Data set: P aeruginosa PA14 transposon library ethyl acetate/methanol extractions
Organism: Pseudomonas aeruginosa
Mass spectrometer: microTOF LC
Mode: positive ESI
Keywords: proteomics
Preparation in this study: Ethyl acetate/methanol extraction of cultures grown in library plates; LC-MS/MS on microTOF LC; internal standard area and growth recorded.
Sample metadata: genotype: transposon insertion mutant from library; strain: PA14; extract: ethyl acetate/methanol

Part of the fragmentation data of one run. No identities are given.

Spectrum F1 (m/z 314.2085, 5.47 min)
119.0694 <8%> 142.0617 <7%> 146.0656 <8%> 162.0541 <15%> 174.0574 <17%> 175.0593 <24%> 177.1667 <6%> 186.0554 <14%> 188.0724 <28%> 189.0375 <6%> 200.0742 <9%> 227.0843 <6%> 271.1146 <7%> 314.2107 <100%>

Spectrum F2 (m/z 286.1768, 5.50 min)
146.0592 <18%> 147.0690 <15%> 172.0795 <11%> 174.0500 <6%> 175.0621 <100%> 176.0678 <16%> 186.0532 <81%> 187.0591 <17%> 188.0665 <33%> 189.0829 <8%> 201.0769 <13%> 202.0858 <16%> 214.0844 <9%> 279.1392 <6%>

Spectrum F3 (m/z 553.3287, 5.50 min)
187.0482 <17%> 211.1282 <41%> 212.1290 <9%> 286.1905 <10%> 331.1455 <8%> 357.1847 <63%> 358.1991 <11%> 383.1997 <13%> 385.2146 <11%> 407.2746 <53%> 408.2772 <13%> 409.3011 <10%> 427.3774 <9%> 553.3270 <100%>

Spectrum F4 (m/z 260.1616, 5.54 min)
139.8748 <6%> 146.0604 <10%> 147.0196 <3%> 147.0737 <3%> 158.0547 <6%> 159.0645 <5%> 161.0739 <7%> 170.0538 <4%> 175.0613 <48%> 176.0640 <7%> 186.0561 <7%> 188.0727 <22%> 245.1021 <4%> 260.1638 <100%>

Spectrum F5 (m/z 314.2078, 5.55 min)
146.0609 <12%> 147.0660 <18%> 167.0746 <9%> 173.0844 <9%> 175.0677 <22%> 183.0692 <9%> 186.0523 <21%> 188.0675 <31%> 189.0722 <19%> 201.0730 <9%> 213.1097 <11%> 260.0628 <9%> 312.1258 <13%> 314.2105 <100%>

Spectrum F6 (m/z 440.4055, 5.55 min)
102.0913 <9%> 183.1469 <9%> 203.0244 <9%> 211.1416 <8%> 235.0682 <9%> 271.9866 <8%> 283.2605 <64%> 285.2714 <11%> 300.2870 <27%> 302.1728 <9%> 340.3172 <100%> 341.3206 <28%> 341.6555 <9%> 440.4066 <30%>

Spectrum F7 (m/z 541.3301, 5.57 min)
102.0912 <10%> 169.0412 <10%> 211.1319 <27%> 212.1338 <12%> 225.1483 <10%> 260.1655 <15%> 283.2637 <23%> 298.2410 <10%> 331.1456 <10%> 340.3190 <28%> 357.1773 <33%> 371.2076 <12%> 395.2721 <37%> 541.3336 <100%>

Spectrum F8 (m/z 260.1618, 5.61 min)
104.0650 <4%> 133.0476 <3%> 145.0786 <3%> 146.0600 <5%> 147.0685 <5%> 148.0727 <3%> 175.0619 <24%> 186.0568 <4%> 190.0865 <4%> 203.0881 <3%> 214.1160 <4%> 258.1546 <3%> 260.1652 <100%>

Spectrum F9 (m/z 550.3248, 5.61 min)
129.0709 <10%> 169.0413 <10%> 203.0255 <13%> 211.1268 <100%> 245.0252 <11%> 253.1237 <13%> 263.0497 <22%> 269.1141 <11%> 306.1283 <13%> 331.1442 <30%> 357.1865 <95%> 407.2769 <100%> 408.2912 <11%> 409.1617 <21%>

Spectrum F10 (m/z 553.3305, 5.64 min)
169.0448 <23%> 187.0553 <50%> 211.1268 <62%> 239.1637 <23%> 286.1585 <19%> 298.1753 <17%> 357.1877 <55%> 358.1886 <24%> 385.2148 <27%> 407.2760 <65%> 408.2825 <34%> 409.2898 <43%> 410.2945 <25%> 553.3359 <100%>

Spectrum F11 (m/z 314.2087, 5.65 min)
81.0709 <10%> 127.0082 <12%> 130.0649 <11%> 175.0580 <44%> 179.0811 <7%> 186.0535 <17%> 187.0542 <8%> 188.0706 <26%> 202.0992 <8%> 203.0245 <11%> 245.1123 <12%> 273.1971 <11%> 296.3369 <11%> 314.2085 <100%>

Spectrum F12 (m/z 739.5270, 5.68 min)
211.1297 <8%> 279.1922 <4%> 289.0183 <4%> 290.0311 <3%> 307.0003 <5%> 339.0915 <4%> 381.2606 <100%> 382.2666 <20%> 383.2618 <4%> 391.1763 <6%> 425.2057 <13%> 427.2322 <4%> 458.1266 <3%> 517.9877 <4%>

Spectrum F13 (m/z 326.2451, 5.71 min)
146.0245 <5%> 159.0670 <19%> 160.0697 <10%> 172.0733 <26%> 184.0730 <24%> 185.0774 <17%> 186.0917 <7%> 190.0289 <5%> 198.1050 <5%> 199.1053 <6%> 203.0609 <7%> 273.1400 <8%> 299.1006 <6%> 326.2475 <100%>

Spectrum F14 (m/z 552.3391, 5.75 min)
107.9630 <12%> 110.9772 <23%> 153.1255 <18%> 199.1707 <15%> 211.1258 <61%> 239.1504 <15%> 263.0422 <20%> 297.1415 <12%> 357.1864 <94%> 385.2046 <13%> 403.0533 <12%> 409.2934 <100%> 425.2459 <12%> 461.2754 <18%>

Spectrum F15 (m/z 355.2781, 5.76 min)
108.0889 <15%> 159.0694 <20%> 160.0645 <20%> 172.0756 <58%> 173.0761 <14%> 175.1409 <18%> 186.1003 <22%> 188.0969 <20%> 263.0422 <14%> 263.1145 <19%> 297.3723 <15%> 299.1336 <14%> 352.2647 <20%> 355.2810 <100%>

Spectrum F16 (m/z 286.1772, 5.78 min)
145.0552 <6%> 146.0574 <15%> 147.0680 <9%> 148.0723 <5%> 159.0643 <7%> 172.0708 <12%> 175.0618 <65%> 186.0531 <58%> 187.0576 <10%> 188.0688 <20%> 189.0745 <6%> 202.0882 <8%> 216.1009 <5%> 286.1782 <100%>

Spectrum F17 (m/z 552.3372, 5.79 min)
109.0981 <10%> 153.1300 <9%> 169.0403 <14%> 172.0708 <9%> 185.0144 <11%> 187.0400 <9%> 195.0747 <10%> 211.1261 <30%> 239.1576 <12%> 262.0705 <12%> 341.3132 <11%> 357.1857 <59%> 385.2140 <21%> 409.2921 <100%>

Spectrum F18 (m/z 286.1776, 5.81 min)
133.0620 <6%> 147.0658 <12%> 172.0793 <12%> 175.0611 <75%> 176.0674 <7%> 186.0531 <41%> 187.0594 <8%> 188.0698 <21%> 189.0768 <7%> 200.0716 <11%> 202.0765 <11%> 212.0719 <5%> 242.1469 <6%> 286.1790 <100%>

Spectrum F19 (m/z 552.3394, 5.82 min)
153.1278 <14%> 169.0479 <27%> 181.1606 <12%> 187.0560 <14%> 203.0424 <11%> 211.1316 <54%> 237.1202 <12%> 239.1577 <68%> 305.1309 <17%> 357.1895 <58%> 383.1797 <10%> 385.2197 <29%> 409.2923 <100%> 550.6486 <14%>

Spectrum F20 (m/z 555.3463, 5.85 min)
169.0445 <6%> 187.0517 <9%> 203.0263 <3%> 211.1270 <46%> 212.1360 <10%> 239.1570 <10%> 340.3185 <4%> 357.1870 <41%> 358.1863 <5%> 385.2128 <10%> 409.2896 <56%> 410.2942 <12%> 411.2889 <7%> 555.3491 <100%>

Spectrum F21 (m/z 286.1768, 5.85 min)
133.0492 <6%> 144.0819 <5%> 146.0626 <9%> 147.0680 <19%> 174.0613 <7%> 175.0602 <73%> 176.0653 <5%> 186.0538 <42%> 187.0592 <9%> 188.0713 <19%> 201.0778 <6%> 211.0949 <5%> 212.0684 <6%> 286.1802 <100%>

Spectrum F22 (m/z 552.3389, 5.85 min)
153.1251 <14%> 163.1431 <20%> 169.0472 <16%> 171.1357 <22%> 211.1290 <80%> 239.1616 <15%> 283.2646 <14%> 291.1525 <13%> 305.1267 <12%> 340.3207 <18%> 357.1860 <70%> 358.2026 <12%> 385.2190 <21%> 409.2906 <100%>

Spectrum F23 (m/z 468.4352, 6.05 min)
84.0708 <8%> 85.0638 <14%> 95.0868 <7%> 102.0904 <19%> 184.1491 <6%> 311.2908 <57%> 312.2981 <13%> 328.3178 <30%> 329.3359 <8%> 368.3509 <100%> 369.3547 <23%> 412.4103 <8%> 413.3688 <8%> 468.4384 <43%>

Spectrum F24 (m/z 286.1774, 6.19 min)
131.0922 <9%> 146.0591 <19%> 147.0692 <10%> 153.0550 <11%> 159.0580 <11%> 172.0718 <14%> 175.0626 <100%> 185.0761 <9%> 186.0535 <81%> 188.0750 <18%> 189.0749 <12%> 200.0773 <25%> 201.0734 <10%> 202.1178 <8%>

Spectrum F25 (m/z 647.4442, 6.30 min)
210.1068 <8%> 212.9714 <8%> 267.1220 <7%> 270.2041 <7%> 309.1394 <6%> 333.9839 <7%> 335.2201 <100%> 336.2303 <17%> 361.2652 <5%> 362.6598 <5%> 430.2841 <7%> 455.3100 <8%> 479.9535 <5%> 537.5245 <12%>

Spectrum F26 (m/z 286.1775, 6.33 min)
119.0767 <7%> 146.0584 <21%> 147.0634 <7%> 172.0799 <12%> 174.0505 <12%> 175.0634 <67%> 184.0769 <10%> 185.0759 <7%> 186.0559 <100%> 187.0589 <11%> 188.0748 <10%> 202.0857 <9%> 214.0883 <10%> 272.2071 <10%>

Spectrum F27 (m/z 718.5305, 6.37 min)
95.0858 <7%> 135.1180 <5%> 239.2331 <5%> 265.2532 <12%> 266.2513 <5%> 282.2805 <14%> 311.2707 <4%> 339.2803 <6%> 575.4992 <17%> 576.4951 <12%> 577.5190 <100%> 578.5205 <32%> 579.5193 <7%> 580.5320 <4%>

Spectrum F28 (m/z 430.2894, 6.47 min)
120.0872 <17%> 159.0661 <9%> 166.0839 <7%> 201.1579 <7%> 318.1624 <17%> 320.1728 <6%> 333.2488 <6%> 343.3427 <7%> 391.2654 <9%> 410.4063 <6%> 411.2719 <6%> 427.3215 <7%> 428.3427 <11%> 430.2948 <100%>

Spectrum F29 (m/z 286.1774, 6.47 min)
146.0591 <17%> 173.0692 <5%> 175.0613 <36%> 184.0712 <10%> 186.0552 <56%> 187.0493 <9%> 188.0687 <13%> 198.0982 <6%> 199.0695 <5%> 200.0655 <5%> 214.0881 <5%> 216.0979 <6%> 284.3316 <5%> 286.1766 <100%>

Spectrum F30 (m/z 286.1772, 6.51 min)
86.1050 <6%> 146.0620 <27%> 147.0650 <13%> 159.0688 <9%> 160.0701 <9%> 162.0512 <6%> 175.0606 <57%> 176.0660 <12%> 186.0546 <100%> 187.0569 <16%> 188.0710 <26%> 189.0720 <8%> 202.0949 <7%> 286.1797 <84%>

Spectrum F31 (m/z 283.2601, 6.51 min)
107.0841 <11%> 140.1541 <17%> 146.0554 <10%> 160.0705 <14%> 175.0597 <37%> 184.0760 <14%> 186.0562 <100%> 191.1780 <15%> 199.0662 <16%> 201.0768 <17%> 202.0903 <11%> 210.0967 <16%> 213.0822 <14%> 252.1680 <12%>

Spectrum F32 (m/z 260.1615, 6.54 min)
116.0496 <6%> 122.0298 <6%> 146.0572 <12%> 147.0682 <6%> 159.0774 <7%> 175.0639 <34%> 176.0658 <4%> 177.0747 <5%> 184.0692 <4%> 186.0650 <6%> 188.0671 <6%> 200.0655 <4%> 201.0856 <4%> 260.1637 <100%>

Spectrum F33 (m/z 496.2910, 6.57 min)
159.0901 <4%> 162.1111 <6%> 163.1516 <4%> 174.0502 <5%> 259.1797 <4%> 269.1349 <3%> 270.1816 <5%> 279.1394 <4%> 325.1992 <6%> 396.3936 <6%> 402.2984 <4%> 465.2079 <4%> 494.2713 <6%> 496.2928 <100%>

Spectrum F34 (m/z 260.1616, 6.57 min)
146.0612 <8%> 147.0675 <15%> 159.0667 <13%> 161.0497 <5%> 174.0417 <5%> 175.0614 <66%> 176.0586 <7%> 186.0545 <8%> 188.0706 <8%> 189.0713 <5%> 200.1105 <5%> 202.0810 <5%> 258.1538 <7%> 260.1632 <100%>

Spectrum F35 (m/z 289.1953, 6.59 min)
110.0726 <6%> 146.0619 <7%> 159.0707 <7%> 169.0661 <6%> 175.0615 <100%> 176.0631 <18%> 177.0721 <8%> 186.0582 <14%> 187.0555 <14%> 188.0728 <7%> 202.0808 <8%> 286.1838 <18%> 287.1736 <22%> 289.1984 <44%>

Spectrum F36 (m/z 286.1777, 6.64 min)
146.0616 <14%> 147.0687 <10%> 159.0665 <7%> 174.0571 <10%> 175.0653 <41%> 186.0556 <58%> 187.0560 <11%> 188.0699 <27%> 189.0777 <14%> 198.0902 <5%> 201.0771 <9%> 203.1000 <6%> 284.3103 <7%> 286.1804 <100%>

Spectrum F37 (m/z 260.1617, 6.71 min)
120.0380 <3%> 146.0568 <5%> 147.0632 <8%> 158.0624 <3%> 159.0657 <4%> 162.0621 <3%> 175.0649 <29%> 186.0518 <12%> 188.0674 <8%> 202.0806 <4%> 214.0782 <3%> 240.1277 <4%> 258.1454 <6%> 260.1622 <100%>

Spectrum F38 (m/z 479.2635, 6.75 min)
228.1810 <63%> 284.2639 <80%> 293.1337 <80%> 348.1547 <100%> 437.2781 <63%> 439.3198 <77%> 477.2965 <70%>

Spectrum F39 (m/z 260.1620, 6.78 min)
119.0628 <6%> 144.0748 <5%> 146.0610 <14%> 147.0663 <15%> 159.0634 <9%> 172.0716 <6%> 175.0620 <29%> 177.0666 <6%> 186.0592 <11%> 204.1981 <3%> 205.0734 <4%> 209.8289 <3%> 258.1447 <6%> 260.1654 <100%>

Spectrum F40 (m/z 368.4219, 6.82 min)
110.0724 <7%> 175.0858 <8%> 234.1015 <5%> 268.2615 <9%> 324.3262 <8%> 325.3252 <8%> 366.2721 <4%> 366.6941 <3%> 368.4240 <100%>

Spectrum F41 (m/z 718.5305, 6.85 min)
111.1182 <6%> 239.2347 <15%> 265.2546 <15%> 282.2796 <9%> 308.2985 <10%> 313.2723 <7%> 339.2859 <11%> 575.5029 <27%> 576.5112 <11%> 577.5204 <100%> 578.5215 <45%> 579.5185 <10%> 580.5106 <6%> 715.4683 <5%>

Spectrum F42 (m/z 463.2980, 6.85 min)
141.0759 <8%> 166.1367 <11%> 177.1160 <7%> 293.1880 <8%> 305.1940 <6%> 351.1755 <28%> 352.1853 <5%> 353.1914 <6%> 407.2303 <8%> 421.2982 <7%> 423.2630 <9%> 425.2849 <7%> 460.3581 <6%> 463.2965 <100%>

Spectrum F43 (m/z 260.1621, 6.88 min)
130.0612 <3%> 146.0555 <4%> 147.0685 <16%> 159.0620 <4%> 162.0627 <6%> 174.0504 <5%> 175.0638 <26%> 176.0687 <4%> 177.0739 <2%> 186.0526 <7%> 188.0656 <5%> 189.0729 <2%> 258.1497 <7%> 260.1641 <100%>

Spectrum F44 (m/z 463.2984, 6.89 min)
146.0555 <11%> 157.0469 <9%> 351.1744 <40%> 352.1747 <6%> 365.2729 <15%> 407.2271 <10%> 422.3072 <11%> 423.2639 <11%> 425.2990 <13%> 440.8313 <11%> 446.3354 <9%> 460.3956 <11%> 463.2996 <100%>

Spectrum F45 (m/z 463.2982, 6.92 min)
150.0967 <14%> 152.0631 <19%> 203.1069 <22%> 207.1603 <21%> 250.1382 <19%> 295.1242 <19%> 349.2151 <19%> 351.1774 <100%> 352.1897 <17%> 406.2987 <20%> 414.2388 <22%> 422.2688 <20%> 433.3032 <15%> 446.2556 <16%>

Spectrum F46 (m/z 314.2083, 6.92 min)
99.0429 <9%> 175.0593 <39%> 180.0639 <9%> 186.0570 <7%> 188.0667 <9%> 189.0779 <8%> 196.0743 <7%> 202.0860 <8%> 227.0950 <11%> 294.1723 <8%> 300.2381 <13%> 312.1987 <17%> 312.3661 <8%> 314.2106 <100%>

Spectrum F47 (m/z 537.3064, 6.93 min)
86.0284 <7%> 164.1143 <8%> 182.1226 <12%> 240.1685 <9%> 258.1555 <9%> 265.2600 <11%> 304.1161 <9%> 318.2037 <8%> 318.2833 <7%> 397.2277 <7%> 497.3677 <10%> 534.3951 <6%> 535.3534 <12%> 537.3134 <100%>

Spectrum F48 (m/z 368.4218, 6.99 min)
150.1428 <5%> 188.0704 <5%> 268.2674 <3%> 317.3045 <3%> 322.3086 <5%> 368.4250 <100%>

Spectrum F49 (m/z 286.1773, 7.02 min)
130.0647 <8%> 146.0608 <17%> 147.0651 <15%> 159.0669 <13%> 174.0558 <7%> 175.0619 <69%> 176.0693 <6%> 184.0769 <5%> 186.0536 <73%> 187.0524 <10%> 188.0711 <20%> 199.0640 <6%> 202.0904 <11%> 286.1799 <100%>

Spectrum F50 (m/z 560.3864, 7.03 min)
179.0681 <8%> 181.1185 <14%> 197.0803 <57%> 236.1229 <7%> 254.1395 <15%> 336.1429 <12%> 446.2510 <23%> 448.2681 <29%> 449.2677 <11%> 451.2334 <9%> 500.3639 <20%> 503.3315 <10%> 558.3748 <49%> 560.3884 <100%>

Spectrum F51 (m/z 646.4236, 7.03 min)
195.1016 <13%> 207.1409 <11%> 262.1440 <25%> 280.1634 <27%> 320.1458 <24%> 362.1477 <16%> 474.2868 <16%> 526.3775 <12%> 534.3003 <13%> 584.3875 <15%> 586.4038 <23%> 587.4138 <12%> 644.4188 <73%> 646.4250 <100%>

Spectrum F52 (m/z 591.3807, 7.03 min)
165.1030 <7%> 223.0584 <5%> 287.1833 <7%> 290.1723 <6%> 310.3027 <5%> 311.2928 <6%> 312.1931 <5%> 367.1503 <6%> 405.1796 <5%> 461.2563 <6%> 479.2572 <38%> 480.2800 <7%> 538.4818 <5%> 591.3854 <100%>

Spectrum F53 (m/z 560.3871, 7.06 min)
190.1221 <10%> 197.0812 <13%> 236.1290 <19%> 254.1358 <47%> 276.1197 <10%> 305.1726 <13%> 334.1106 <8%> 388.2360 <14%> 446.2495 <18%> 448.2682 <25%> 500.3757 <31%> 501.3746 <12%> 558.3805 <29%> 560.3901 <100%>

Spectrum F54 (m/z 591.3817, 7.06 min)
137.0698 <5%> 153.0468 <8%> 260.1632 <5%> 286.1372 <6%> 311.2711 <7%> 322.1492 <5%> 367.1268 <5%> 454.8322 <6%> 459.3292 <12%> 461.2614 <11%> 479.2574 <31%> 481.2790 <5%> 589.2974 <6%> 591.3866 <100%>

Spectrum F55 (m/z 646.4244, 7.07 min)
205.0843 <27%> 207.1394 <20%> 216.1368 <33%> 223.0967 <20%> 278.1374 <18%> 280.1520 <29%> 302.1362 <24%> 474.2834 <18%> 475.2987 <20%> 534.3068 <20%> 584.3734 <25%> 586.4073 <53%> 644.4134 <28%> 646.4304 <100%>

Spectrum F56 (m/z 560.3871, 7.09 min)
163.1115 <15%> 197.0821 <13%> 236.1316 <11%> 254.1374 <25%> 255.1407 <11%> 305.1793 <9%> 386.2269 <8%> 388.2427 <22%> 389.2458 <15%> 448.2681 <17%> 500.3664 <33%> 501.3764 <8%> 558.3762 <12%> 560.3940 <100%>

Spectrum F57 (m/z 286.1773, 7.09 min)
146.0607 <14%> 147.0670 <6%> 175.0610 <48%> 176.0700 <6%> 186.0554 <71%> 187.0608 <12%> 188.0709 <24%> 189.0758 <6%> 190.0695 <4%> 196.0742 <4%> 200.0681 <6%> 201.0793 <8%> 202.0879 <8%> 286.1810 <100%>

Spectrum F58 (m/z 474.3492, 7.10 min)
125.0595 <19%> 135.0455 <10%> 153.0553 <100%> 171.0660 <88%> 197.0773 <12%> 249.0709 <11%> 253.0769 <9%> 305.1688 <24%> 360.2157 <14%> 361.1944 <22%> 362.2272 <34%> 363.2298 <9%> 365.1922 <61%> 417.2953 <18%>

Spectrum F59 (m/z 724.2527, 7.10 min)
333.0256 <4%> 334.0765 <4%> 359.0476 <7%> 399.0860 <5%> 413.2778 <5%> 415.1142 <7%> 493.1638 <4%> 627.1741 <4%> 667.2059 <11%> 668.2177 <6%> 683.2338 <100%> 684.2382 <29%> 685.2355 <45%> 686.2429 <8%>

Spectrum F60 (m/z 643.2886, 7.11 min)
153.0629 <9%> 274.1681 <12%> 276.1330 <11%> 283.2531 <10%> 286.1851 <10%> 293.1674 <20%> 302.2183 <11%> 335.1936 <26%> 472.2455 <15%> 477.3168 <55%> 478.3242 <16%> 586.4106 <15%> 641.4464 <24%> 643.2924 <100%>

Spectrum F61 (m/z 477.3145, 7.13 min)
79.0525 <11%> 153.0506 <21%> 171.0693 <25%> 180.1668 <10%> 282.1199 <10%> 305.1659 <9%> 362.2282 <31%> 363.2182 <15%> 365.2017 <16%> 367.3236 <10%> 417.3012 <10%> 474.3526 <100%> 475.3608 <78%> 477.3195 <89%>

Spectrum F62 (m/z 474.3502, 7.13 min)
109.0990 <23%> 135.0407 <22%> 153.0553 <25%> 171.0654 <22%> 194.1869 <22%> 251.0770 <24%> 305.1235 <36%> 306.3214 <23%> 360.2042 <30%> 361.1894 <86%> 362.2253 <100%> 363.2425 <24%> 364.2340 <29%> 365.1958 <43%>

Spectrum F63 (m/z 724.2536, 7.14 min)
279.1089 <9%> 317.0454 <7%> 330.2793 <9%> 333.0508 <8%> 361.0430 <7%> 415.1108 <13%> 579.5248 <9%> 629.1506 <7%> 667.2036 <16%> 668.2278 <7%> 683.2382 <100%> 684.2415 <41%> 685.2364 <48%> 686.2303 <18%>

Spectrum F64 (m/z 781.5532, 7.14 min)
301.1396 <6%> 391.2836 <57%> 392.2823 <11%> 393.2962 <30%> 394.3032 <5%> 413.2678 <100%> 414.2714 <18%> 415.2759 <2%>

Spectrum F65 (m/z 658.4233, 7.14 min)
173.0686 <31%> 219.1360 <41%> 246.1454 <57%> 270.1924 <38%> 274.1463 <73%> 278.1194 <28%> 288.2002 <32%> 292.1573 <100%> 293.1569 <31%> 426.2474 <38%> 465.3264 <28%> 486.2909 <38%> 546.3173 <50%> 598.4084 <38%>

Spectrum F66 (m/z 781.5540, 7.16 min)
279.1564 <3%> 301.1439 <5%> 391.2834 <68%> 392.2845 <17%> 393.2929 <7%> 413.2672 <100%> 414.2707 <22%> 415.2705 <3%> 778.5712 <2%>

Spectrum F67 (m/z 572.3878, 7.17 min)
175.1139 <6%> 202.1215 <12%> 220.1333 <5%> 248.1269 <28%> 249.1296 <9%> 266.1373 <42%> 288.1238 <6%> 317.1748 <8%> 400.2499 <15%> 460.2711 <21%> 461.2712 <7%> 512.3747 <24%> 513.3713 <6%> 572.3942 <100%>

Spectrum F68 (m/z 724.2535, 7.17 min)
121.1094 <6%> 260.1632 <9%> 359.0494 <12%> 415.1099 <15%> 416.1299 <7%> 417.0936 <6%> 572.4250 <8%> 579.5483 <7%> 667.2011 <15%> 683.2345 <100%> 684.2374 <36%> 685.2370 <33%> 686.2215 <9%> 721.5135 <7%>

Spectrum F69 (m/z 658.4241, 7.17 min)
201.1291 <11%> 246.1497 <18%> 247.1428 <9%> 270.1842 <14%> 274.1448 <20%> 288.1942 <16%> 292.1565 <27%> 293.1527 <11%> 310.1587 <15%> 426.2672 <11%> 486.2795 <12%> 546.3013 <11%> 598.4072 <16%> 658.4285 <100%>

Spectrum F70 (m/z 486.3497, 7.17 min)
109.0987 <4%> 199.1024 <3%> 202.1177 <4%> 214.1444 <5%> 261.0512 <4%> 262.1028 <7%> 263.1151 <3%> 321.1207 <3%> 334.3091 <4%> 374.2284 <77%> 375.2249 <8%> 468.4730 <4%> 484.3638 <5%> 486.3556 <100%>

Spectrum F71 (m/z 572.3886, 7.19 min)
175.1112 <6%> 202.1224 <13%> 220.1306 <5%> 248.1248 <27%> 266.1382 <26%> 267.1403 <6%> 317.1705 <5%> 348.1430 <5%> 400.2431 <15%> 460.2647 <22%> 461.2698 <7%> 512.3759 <14%> 513.3748 <5%> 572.3935 <100%>

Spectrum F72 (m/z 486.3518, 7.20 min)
121.0940 <2%> 134.1012 <1%> 244.0958 <1%> 262.1042 <8%> 263.1046 <2%> 373.1851 <2%> 374.2292 <72%> 375.2344 <17%> 376.2435 <3%> 411.2725 <2%> 474.5628 <3%> 483.3564 <3%> 484.4456 <2%> 486.3552 <100%>

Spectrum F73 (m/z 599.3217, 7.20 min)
200.0838 <2%> 212.0879 <2%> 213.0172 <2%> 221.1403 <1%> 250.9247 <2%> 260.1623 <20%> 261.1642 <6%> 262.1646 <3%> 286.1751 <2%> 288.1680 <2%> 467.2457 <2%> 468.4866 <2%> 483.0428 <1%> 599.3274 <100%>

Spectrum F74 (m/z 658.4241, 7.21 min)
246.1535 <24%> 247.1400 <18%> 260.1662 <24%> 269.1440 <37%> 274.1379 <21%> 286.1805 <28%> 287.1798 <19%> 288.1898 <43%> 292.1624 <21%> 293.1559 <21%> 310.1589 <26%> 328.0567 <25%> 427.2708 <18%> 658.4290 <100%>

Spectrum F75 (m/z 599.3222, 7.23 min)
211.0907 <2%> 259.1495 <1%> 260.1641 <33%> 261.1677 <6%> 302.2290 <2%> 316.8857 <2%> 391.2812 <2%> 413.2140 <1%> 441.2199 <1%> 491.2309 <1%> 506.3057 <2%> 527.3890 <2%> 549.3207 <1%> 599.3286 <100%>

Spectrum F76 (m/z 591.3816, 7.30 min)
121.0668 <7%> 177.0829 <11%> 178.0841 <7%> 193.0452 <11%> 195.0660 <10%> 213.0782 <17%> 229.0672 <12%> 479.2568 <26%> 481.2734 <15%> 531.3718 <9%> 533.3625 <15%> 588.3986 <7%> 589.4293 <7%> 591.3849 <100%>

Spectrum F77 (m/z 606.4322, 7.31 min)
189.1207 <13%> 193.0797 <10%> 217.1145 <10%> 235.1344 <12%> 270.1812 <9%> 276.1560 <26%> 280.1516 <8%> 304.1525 <24%> 322.1630 <100%> 323.1672 <26%> 388.2754 <10%> 434.2996 <20%> 537.3729 <11%> 546.4167 <9%>

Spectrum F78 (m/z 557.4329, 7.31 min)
97.1046 <7%> 205.0545 <6%> 288.1947 <5%> 362.2932 <8%> 448.2759 <5%> 483.3074 <9%> 517.3205 <6%> 554.3550 <8%> 554.4571 <7%> 554.5588 <6%> 555.4540 <9%> 557.4359 <100%>

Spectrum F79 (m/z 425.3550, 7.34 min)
263.2169 <4%> 273.2592 <4%> 290.0197 <4%> 314.2794 <4%> 349.3078 <5%> 423.3288 <13%> 425.3562 <100%>

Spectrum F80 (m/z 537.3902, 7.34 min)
223.1341 <6%> 279.1581 <8%> 324.3020 <4%> 371.2032 <6%> 533.3456 <8%> 535.3973 <7%> 537.3906 <100%>

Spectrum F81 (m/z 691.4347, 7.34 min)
187.0738 <21%> 189.0899 <13%> 205.0873 <50%> 223.0902 <12%> 233.0792 <36%> 234.1399 <11%> 251.0896 <62%> 269.1039 <58%> 308.1436 <19%> 631.4031 <22%> 687.4307 <21%> 688.4615 <30%> 689.5103 <18%> 691.4409 <100%>

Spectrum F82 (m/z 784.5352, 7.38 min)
118.1245 <3%> 122.0960 <100%> 123.0960 <8%> 124.0890 <15%> 368.3578 <3%> 383.1469 <2%> 439.2079 <6%> 495.2646 <12%> 496.2710 <3%> 551.3007 <3%> 607.4161 <4%> 608.3792 <6%> 663.4504 <6%> 664.4401 <4%>

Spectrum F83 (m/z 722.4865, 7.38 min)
383.1387 <15%> 439.1979 <42%> 440.1932 <19%> 495.2600 <65%> 496.2606 <24%> 497.2802 <9%> 551.3219 <80%> 552.3329 <21%> 607.3864 <54%> 608.3909 <25%> 663.4479 <28%> 664.4514 <12%> 685.4299 <100%> 686.4139 <14%>

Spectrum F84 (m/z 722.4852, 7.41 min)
282.2879 <10%> 383.1397 <16%> 439.1987 <84%> 440.2126 <13%> 495.2576 <100%> 496.2607 <27%> 551.3210 <93%> 552.3241 <16%> 607.3859 <73%> 608.3844 <33%> 663.4471 <34%> 664.4440 <15%> 685.4318 <76%> 686.4278 <10%>

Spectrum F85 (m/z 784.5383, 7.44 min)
122.0967 <100%> 123.0916 <15%> 124.0898 <14%> 152.1171 <5%> 300.1587 <5%> 304.8369 <5%> 346.1581 <5%> 387.4403 <7%> 495.2666 <7%> 502.2377 <5%> 551.3208 <12%> 607.3854 <10%> 663.4450 <6%> 762.7327 <7%>

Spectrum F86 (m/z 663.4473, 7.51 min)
259.8686 <8%> 380.9339 <6%> 383.1416 <38%> 384.1465 <14%> 439.2023 <52%> 440.2056 <8%> 495.2619 <100%> 496.2638 <19%> 541.8177 <6%> 551.3213 <72%> 552.3351 <11%> 607.3887 <62%> 608.3947 <14%> 661.4517 <8%>

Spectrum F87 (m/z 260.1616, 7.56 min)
146.0634 <15%> 147.0676 <33%> 159.0712 <8%> 161.0503 <14%> 162.0468 <11%> 175.0643 <47%> 176.0716 <5%> 186.0748 <9%> 188.0656 <14%> 212.1068 <9%> 258.1438 <12%> 258.2169 <11%> 260.1643 <100%>

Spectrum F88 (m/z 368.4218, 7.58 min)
169.0993 <9%> 284.2909 <7%> 286.1044 <10%> 324.3292 <12%> 357.3003 <5%> 368.4229 <100%>

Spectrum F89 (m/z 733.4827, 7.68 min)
193.0738 <17%> 207.0952 <14%> 217.0863 <11%> 233.0777 <16%> 235.1006 <16%> 251.0835 <30%> 279.0851 <32%> 297.0995 <20%> 561.3381 <14%> 621.3411 <14%> 673.4671 <28%> 674.4491 <13%> 730.5267 <23%> 733.4861 <100%>

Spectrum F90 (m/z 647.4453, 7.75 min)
190.1145 <4%> 241.2154 <4%> 255.0907 <4%> 286.1470 <3%> 304.1642 <3%> 335.2523 <5%> 378.2245 <5%> 425.2054 <4%> 491.3621 <3%> 535.3181 <21%> 536.3165 <7%> 537.3510 <4%> 592.3787 <3%> 647.4517 <100%>

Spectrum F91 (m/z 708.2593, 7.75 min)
299.0226 <10%> 333.0580 <5%> 383.0766 <13%> 433.1178 <14%> 435.1127 <7%> 651.2119 <11%> 652.2169 <6%> 653.2146 <9%> 667.2367 <100%> 668.2362 <40%> 669.2327 <43%> 670.2361 <10%> 671.1932 <7%> 685.2496 <8%>
